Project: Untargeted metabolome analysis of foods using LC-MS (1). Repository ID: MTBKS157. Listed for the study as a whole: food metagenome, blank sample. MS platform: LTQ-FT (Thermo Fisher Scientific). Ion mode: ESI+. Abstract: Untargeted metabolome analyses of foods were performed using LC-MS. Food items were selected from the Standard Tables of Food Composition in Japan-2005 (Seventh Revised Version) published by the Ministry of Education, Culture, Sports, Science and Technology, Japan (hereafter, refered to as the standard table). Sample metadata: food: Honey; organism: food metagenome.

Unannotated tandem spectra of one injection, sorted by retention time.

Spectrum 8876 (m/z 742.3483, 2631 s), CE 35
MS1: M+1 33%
|| # || Mass || Abund ||
|| 1 || 213.171 || 1072 ||
|| 2 || 223.004 || 5961 ||
|| 3 || 304.281 || 2925 ||
|| 4 || 489.156 || 2381 ||
|| 5 || 513.423 || 1181 ||
|| 6 || 580.097 || 2490 ||
|| 7 || 581.350 || 3142 ||
|| 8 || 627.085 || 3420 ||
|| 9 || 675.827 || 2054 ||
|| 10 || 683.036 || 3357 ||
|| 11 || 706.037 || 6381 ||
|| 12 || 723.810 || 2379 ||
|| 13 || 724.482 || 9999 ||

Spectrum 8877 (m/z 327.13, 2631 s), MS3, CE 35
|| # || Mass || Abund ||
|| 1 || 119.175 || 981 ||
|| 2 || 121.128 || 335 ||
|| 3 || 127.095 || 1655 ||
|| 4 || 136.911 || 3525 ||
|| 5 || 145.045 || 799 ||
|| 6 || 147.077 || 492 ||
|| 7 || 155.097 || 1744 ||
|| 8 || 164.965 || 6406 ||
|| 9 || 183.070 || 9999 ||
|| 10 || 207.417 || 436 ||
|| 11 || 213.292 || 254 ||
|| 12 || 224.989 || 2690 ||
|| 13 || 226.992 || 266 ||
|| 14 || 240.976 || 301 ||
|| 15 || 245.317 || 1148 ||
|| 16 || 255.066 || 509 ||
|| 17 || 263.273 || 402 ||
|| 18 || 278.643 || 413 ||
|| 19 || 281.041 || 212 ||
|| 20 || 291.024 || 2245 ||
|| 21 || 299.548 || 286 ||
|| 22 || 309.178 || 9516 ||

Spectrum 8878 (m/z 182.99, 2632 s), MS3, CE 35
|| # || Mass || Abund ||
|| 1 || 118.902 || 378 ||
|| 2 || 122.966 || 425 ||
|| 3 || 137.014 || 2491 ||
|| 4 || 138.879 || 375 ||
|| 5 || 146.881 || 215 ||
|| 6 || 164.902 || 9999 ||

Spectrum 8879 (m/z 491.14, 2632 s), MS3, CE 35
|| # || Mass || Abund ||
|| 1 || 185.127 || 2292 ||
|| 2 || 203.153 || 3423 ||
|| 3 || 207.068 || 3408 ||
|| 4 || 222.097 || 4196 ||
|| 5 || 273.285 || 2624 ||
|| 6 || 278.091 || 3784 ||
|| 7 || 301.095 || 4101 ||
|| 8 || 310.764 || 2408 ||
|| 9 || 311.367 || 1631 ||
|| 10 || 328.689 || 4858 ||
|| 11 || 329.419 || 1987 ||
|| 12 || 380.317 || 1633 ||
|| 13 || 427.285 || 2737 ||
|| 14 || 429.247 || 6991 ||
|| 15 || 437.208 || 9677 ||
|| 16 || 447.313 || 4209 ||
|| 17 || 472.450 || 2517 ||
|| 18 || 473.308 || 9999 ||

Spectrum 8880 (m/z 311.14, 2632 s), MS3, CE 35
|| # || Mass || Abund ||
|| 1 || 120.908 || 1418 ||
|| 2 || 293.284 || 9999 ||

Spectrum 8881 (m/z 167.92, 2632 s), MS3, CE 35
|| # || Mass || Abund ||
|| 1 || 80.893 || 517 ||
|| 2 || 96.035 || 337 ||
|| 3 || 109.904 || 9423 ||
|| 4 || 122.129 || 940 ||
|| 5 || 125.877 || 9999 ||
|| 6 || 127.050 || 674 ||
|| 7 || 137.983 || 1662 ||
|| 8 || 140.095 || 1254 ||
|| 9 || 149.923 || 8256 ||

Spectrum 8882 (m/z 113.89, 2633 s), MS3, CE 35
|| # || Mass || Abund ||
|| 1 || 95.933 || 9999 ||

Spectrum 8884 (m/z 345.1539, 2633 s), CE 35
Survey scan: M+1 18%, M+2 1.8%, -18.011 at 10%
|| # || Mass || Abund ||
|| 1 || 109.010 || 218 ||
|| 2 || 126.906 || 596 ||
|| 3 || 136.919 || 274 ||
|| 4 || 144.955 || 651 ||
|| 5 || 155.041 || 221 ||
|| 6 || 165.056 || 2697 ||
|| 7 || 182.897 || 9999 ||
|| 8 || 200.943 || 4794 ||
|| 9 || 245.067 || 521 ||
|| 10 || 263.042 || 233 ||
|| 11 || 273.250 || 439 ||
|| 12 || 279.066 || 752 ||
|| 13 || 290.986 || 3586 ||
|| 14 || 308.992 || 2169 ||
|| 15 || 327.075 || 8691 ||

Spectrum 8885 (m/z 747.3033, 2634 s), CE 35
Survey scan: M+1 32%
|| # || Mass || Abund ||
|| 1 || 283.116 || 366 ||
|| 2 || 367.211 || 818 ||
|| 3 || 385.271 || 9999 ||
|| 4 || 387.325 || 203 ||
|| 5 || 423.392 || 340 ||
|| 6 || 483.332 || 279 ||
|| 7 || 495.250 || 298 ||
|| 8 || 525.556 || 372 ||
|| 9 || 529.250 || 255 ||
|| 10 || 549.600 || 292 ||
|| 11 || 584.664 || 740 ||
|| 12 || 585.277 || 5610 ||
|| 13 || 608.599 || 393 ||
|| 14 || 620.635 || 202 ||
|| 15 || 625.751 || 417 ||
|| 16 || 627.118 || 1935 ||
|| 17 || 638.496 || 219 ||
|| 18 || 656.728 || 267 ||
|| 19 || 657.480 || 227 ||
|| 20 || 715.702 || 723 ||
|| 21 || 729.150 || 1351 ||
|| 22 || 729.762 || 297 ||

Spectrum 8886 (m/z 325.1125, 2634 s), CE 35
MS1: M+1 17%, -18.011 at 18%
|| # || Mass || Abund ||
|| 1 || 109.068 || 522 ||
|| 2 || 111.000 || 264 ||
|| 3 || 119.028 || 438 ||
|| 4 || 126.926 || 1108 ||
|| 5 || 136.978 || 1855 ||
|| 6 || 154.950 || 794 ||
|| 7 || 165.019 || 3857 ||
|| 8 || 183.055 || 4067 ||
|| 9 || 212.958 || 361 ||
|| 10 || 224.852 || 453 ||
|| 11 || 237.056 || 521 ||
|| 12 || 240.996 || 1079 ||
|| 13 || 251.148 || 315 ||
|| 14 || 255.171 || 760 ||
|| 15 || 269.941 || 215 ||
|| 16 || 291.250 || 254 ||
|| 17 || 309.223 || 9999 ||

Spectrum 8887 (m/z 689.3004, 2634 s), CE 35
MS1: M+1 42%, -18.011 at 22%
|| # || Mass || Abund ||
|| 1 || 297.137 || 829 ||
|| 2 || 437.101 || 622 ||
|| 3 || 453.382 || 1698 ||
|| 4 || 466.353 || 413 ||
|| 5 || 569.201 || 5703 ||
|| 6 || 627.318 || 799 ||
|| 7 || 630.972 || 1278 ||
|| 8 || 635.325 || 323 ||
|| 9 || 653.127 || 3244 ||
|| 10 || 671.251 || 9999 ||

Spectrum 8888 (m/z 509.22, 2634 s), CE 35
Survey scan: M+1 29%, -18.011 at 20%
|| # || Mass || Abund ||
|| 1 || 238.847 || 259 ||
|| 2 || 303.321 || 293 ||
|| 3 || 311.229 || 6767 ||
|| 4 || 329.136 || 1236 ||
|| 5 || 347.076 || 2029 ||
|| 6 || 443.182 || 213 ||
|| 7 || 445.247 || 614 ||
|| 8 || 455.420 || 293 ||
|| 9 || 472.853 || 424 ||
|| 10 || 486.213 || 224 ||
|| 11 || 491.256 || 9999 ||

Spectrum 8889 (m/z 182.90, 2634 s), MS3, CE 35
|| # || Mass || Abund ||
|| 1 || 104.963 || 476 ||
|| 2 || 118.987 || 756 ||
|| 3 || 121.051 || 785 ||
|| 4 || 123.018 || 219 ||
|| 5 || 136.989 || 1927 ||
|| 6 || 140.773 || 452 ||
|| 7 || 164.981 || 9999 ||

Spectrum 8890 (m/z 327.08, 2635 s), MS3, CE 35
|| # || Mass || Abund ||
|| 1 || 107.045 || 454 ||
|| 2 || 108.977 || 1774 ||
|| 3 || 127.032 || 6484 ||
|| 4 || 136.991 || 7489 ||
|| 5 || 161.149 || 564 ||
|| 6 || 164.957 || 3874 ||
|| 7 || 182.962 || 5893 ||
|| 8 || 189.281 || 535 ||
|| 9 || 197.226 || 761 ||
|| 10 || 220.978 || 336 ||
|| 11 || 225.300 || 2096 ||
|| 12 || 231.272 || 393 ||
|| 13 || 243.071 || 1106 ||
|| 14 || 245.151 || 1095 ||
|| 15 || 273.113 || 820 ||
|| 16 || 278.893 || 2210 ||
|| 17 || 282.970 || 475 ||
|| 18 || 290.745 || 3213 ||
|| 19 || 291.357 || 3257 ||
|| 20 || 309.161 || 9999 ||

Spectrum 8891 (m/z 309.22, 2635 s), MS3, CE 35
|| # || Mass || Abund ||
|| 1 || 108.863 || 2258 ||
|| 2 || 119.027 || 1002 ||
|| 3 || 126.933 || 6127 ||
|| 4 || 137.034 || 715 ||
|| 5 || 141.091 || 392 ||
|| 6 || 155.040 || 1166 ||
|| 7 || 160.771 || 231 ||
|| 8 || 164.966 || 9999 ||
|| 9 || 175.209 || 230 ||
|| 10 || 183.061 || 7421 ||
|| 11 || 193.152 || 639 ||
|| 12 || 203.197 || 368 ||
|| 13 || 207.319 || 1570 ||
|| 14 || 215.134 || 210 ||
|| 15 || 235.224 || 410 ||
|| 16 || 249.033 || 956 ||
|| 17 || 253.191 || 734 ||
|| 18 || 263.007 || 429 ||
|| 19 || 265.422 || 1515 ||
|| 20 || 281.107 || 2073 ||
|| 21 || 291.117 || 4628 ||
|| 22 || 292.194 || 910 ||

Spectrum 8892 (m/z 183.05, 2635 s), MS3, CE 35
|| # || Mass || Abund ||
|| 1 || 119.223 || 423 ||
|| 2 || 122.841 || 363 ||
|| 3 || 137.048 || 2715 ||
|| 4 || 146.613 || 1825 ||
|| 5 || 165.046 || 9999 ||

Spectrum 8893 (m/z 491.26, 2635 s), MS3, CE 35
|| # || Mass || Abund ||
|| 1 || 265.016 || 2514 ||
|| 2 || 279.961 || 2132 ||
|| 3 || 293.096 || 1539 ||
|| 4 || 310.572 || 1296 ||
|| 5 || 311.422 || 2035 ||
|| 6 || 329.331 || 9999 ||
|| 7 || 347.147 || 9545 ||
|| 8 || 443.365 || 1538 ||
|| 9 || 454.778 || 1780 ||
|| 10 || 473.346 || 3803 ||

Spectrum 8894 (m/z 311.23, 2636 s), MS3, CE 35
|| # || Mass || Abund ||
|| 1 || 123.011 || 1946 ||
|| 2 || 165.129 || 825 ||
|| 3 || 185.019 || 1155 ||
|| 4 || 201.272 || 2064 ||
|| 5 || 217.119 || 3337 ||
|| 6 || 229.103 || 1852 ||
|| 7 || 250.901 || 1108 ||
|| 8 || 265.175 || 2583 ||
|| 9 || 292.989 || 9999 ||
|| 10 || 293.608 || 1501 ||
|| 11 || 296.131 || 4196 ||

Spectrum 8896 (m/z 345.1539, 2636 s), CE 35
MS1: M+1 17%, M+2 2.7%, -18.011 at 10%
|| # || Mass || Abund ||
|| 1 || 126.925 || 851 ||
|| 2 || 136.995 || 451 ||
|| 3 || 144.872 || 825 ||
|| 4 || 147.051 || 296 ||
|| 5 || 165.044 || 2251 ||
|| 6 || 183.005 || 9999 ||
|| 7 || 200.976 || 5654 ||
|| 8 || 245.031 || 281 ||
|| 9 || 255.257 || 215 ||
|| 10 || 263.220 || 227 ||
|| 11 || 278.219 || 280 ||
|| 12 || 278.842 || 1046 ||
|| 13 || 291.003 || 3923 ||
|| 14 || 309.153 || 2954 ||
|| 15 || 327.142 || 7343 ||

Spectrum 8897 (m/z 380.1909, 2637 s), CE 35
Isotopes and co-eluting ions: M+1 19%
|| # || Mass || Abund ||
|| 1 || 200.930 || 360 ||
|| 2 || 345.071 || 9999 ||
|| 3 || 362.138 || 333 ||
|| 4 || 363.039 || 468 ||

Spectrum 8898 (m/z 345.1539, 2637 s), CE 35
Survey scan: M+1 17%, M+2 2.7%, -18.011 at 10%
|| # || Mass || Abund ||
|| 1 || 109.877 || 293 ||
|| 2 || 120.016 || 652 ||
|| 3 || 127.010 || 1529 ||
|| 4 || 138.015 || 472 ||
|| 5 || 145.018 || 950 ||
|| 6 || 154.903 || 387 ||
|| 7 || 165.202 || 2021 ||
|| 8 || 166.146 || 1288 ||
|| 9 || 182.983 || 4228 ||
|| 10 || 184.001 || 7636 ||
|| 11 || 200.834 || 1937 ||
|| 12 || 201.952 || 2668 ||
|| 13 || 236.032 || 343 ||
|| 14 || 246.075 || 371 ||
|| 15 || 279.827 || 1389 ||
|| 16 || 292.047 || 2768 ||
|| 17 || 297.063 || 396 ||
|| 18 || 302.213 || 759 ||
|| 19 || 310.292 || 1645 ||
|| 20 || 311.300 || 484 ||
|| 21 || 319.239 || 425 ||
|| 22 || 328.178 || 9999 ||

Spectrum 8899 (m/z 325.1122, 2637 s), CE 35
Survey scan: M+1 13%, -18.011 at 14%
|| # || Mass || Abund ||
|| 1 || 109.005 || 970 ||
|| 2 || 119.147 || 385 ||
|| 3 || 126.913 || 2024 ||
|| 4 || 136.935 || 2798 ||
|| 5 || 143.088 || 219 ||
|| 6 || 155.118 || 451 ||
|| 7 || 165.026 || 3508 ||
|| 8 || 182.991 || 5649 ||
|| 9 || 201.008 || 469 ||
|| 10 || 213.031 || 803 ||
|| 11 || 225.076 || 298 ||
|| 12 || 236.996 || 288 ||
|| 13 || 240.947 || 640 ||
|| 14 || 250.956 || 553 ||
|| 15 || 255.108 || 385 ||
|| 16 || 281.249 || 497 ||
|| 17 || 284.233 || 255 ||
|| 18 || 291.111 || 1598 ||
|| 19 || 309.186 || 9999 ||

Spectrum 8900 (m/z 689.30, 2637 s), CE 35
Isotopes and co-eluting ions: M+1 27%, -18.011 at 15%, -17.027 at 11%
|| # || Mass || Abund ||
|| 1 || 238.928 || 6523 ||
|| 2 || 267.233 || 4587 ||
|| 3 || 371.007 || 4628 ||
|| 4 || 386.231 || 7065 ||
|| 5 || 421.494 || 746 ||
|| 6 || 434.999 || 5019 ||
|| 7 || 507.273 || 4035 ||
|| 8 || 509.101 || 1841 ||
|| 9 || 527.205 || 2619 ||
|| 10 || 535.195 || 4914 ||
|| 11 || 536.480 || 2998 ||
|| 12 || 578.471 || 7231 ||
|| 13 || 581.391 || 2312 ||
|| 14 || 608.645 || 6987 ||
|| 15 || 633.714 || 3210 ||
|| 16 || 635.441 || 6694 ||
|| 17 || 652.932 || 5585 ||
|| 18 || 653.561 || 6450 ||
|| 19 || 660.608 || 5883 ||
|| 20 || 671.260 || 9999 ||

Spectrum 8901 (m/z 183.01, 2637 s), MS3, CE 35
|| # || Mass || Abund ||
|| 1 || 109.079 || 229 ||
|| 2 || 119.005 || 745 ||
|| 3 || 122.976 || 424 ||
|| 4 || 137.017 || 1691 ||
|| 5 || 165.074 || 9999 ||

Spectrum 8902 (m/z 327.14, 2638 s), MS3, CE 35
|| # || Mass || Abund ||
|| 1 || 109.100 || 917 ||
|| 2 || 119.119 || 632 ||
|| 3 || 126.860 || 2304 ||
|| 4 || 135.147 || 378 ||
|| 5 || 137.060 || 3278 ||
|| 6 || 155.124 || 775 ||
|| 7 || 164.957 || 6572 ||
|| 8 || 183.049 || 7377 ||
|| 9 || 196.836 || 689 ||
|| 10 || 201.214 || 1269 ||
|| 11 || 211.166 || 372 ||
|| 12 || 213.242 || 388 ||
|| 13 || 221.159 || 1087 ||
|| 14 || 240.887 || 877 ||
|| 15 || 255.129 || 1105 ||
|| 16 || 262.591 || 350 ||
|| 17 || 273.143 || 813 ||
|| 18 || 278.734 || 1483 ||
|| 19 || 291.023 || 1506 ||
|| 20 || 299.276 || 643 ||
|| 21 || 309.221 || 9999 ||
|| 22 || 316.824 || 325 ||

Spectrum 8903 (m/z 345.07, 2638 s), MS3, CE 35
|| # || Mass || Abund ||
|| 1 || 109.054 || 330 ||
|| 2 || 127.044 || 1446 ||
|| 3 || 137.127 || 653 ||
|| 4 || 145.008 || 1055 ||
|| 5 || 165.096 || 2396 ||
|| 6 || 182.938 || 9999 ||
|| 7 || 199.076 || 202 ||
|| 8 || 200.889 || 4218 ||
|| 9 || 227.212 || 698 ||
|| 10 || 245.100 || 620 ||
|| 11 || 262.999 || 414 ||
|| 12 || 278.666 || 381 ||
|| 13 || 290.989 || 5322 ||
|| 14 || 309.061 || 2075 ||
|| 15 || 327.062 || 4765 ||

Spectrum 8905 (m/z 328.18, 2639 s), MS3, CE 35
|| # || Mass || Abund ||
|| 1 || 108.986 || 2232 ||
|| 2 || 127.078 || 987 ||
|| 3 || 134.665 || 1061 ||
|| 4 || 137.649 || 987 ||
|| 5 || 155.121 || 3066 ||
|| 6 || 165.069 || 9999 ||
|| 7 || 183.375 || 2370 ||
|| 8 || 184.190 || 3540 ||
|| 9 || 202.246 || 4050 ||
|| 10 || 207.941 || 603 ||
|| 11 || 239.084 || 1450 ||
|| 12 || 242.233 || 1810 ||
|| 13 || 279.924 || 911 ||
|| 14 || 292.224 || 2335 ||
|| 15 || 297.996 || 1373 ||
|| 16 || 300.234 || 2041 ||
|| 17 || 310.269 || 7260 ||

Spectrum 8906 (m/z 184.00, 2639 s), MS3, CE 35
|| # || Mass || Abund ||
|| 1 || 120.097 || 691 ||
|| 2 || 123.867 || 428 ||
|| 3 || 136.917 || 929 ||
|| 4 || 138.021 || 603 ||
|| 5 || 147.887 || 1085 ||
|| 6 || 165.989 || 9999 ||

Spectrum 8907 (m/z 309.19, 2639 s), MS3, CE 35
|| # || Mass || Abund ||
|| 1 || 109.160 || 2418 ||
|| 2 || 127.130 || 8647 ||
|| 3 || 137.067 || 3996 ||
|| 4 || 154.952 || 933 ||
|| 5 || 165.067 || 9999 ||
|| 6 || 182.924 || 4375 ||
|| 7 || 273.296 || 2036 ||
|| 8 || 290.955 || 5165 ||
|| 9 || 301.549 || 1326 ||

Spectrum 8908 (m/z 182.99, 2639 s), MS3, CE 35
|| # || Mass || Abund ||
|| 1 || 165.123 || 9999 ||
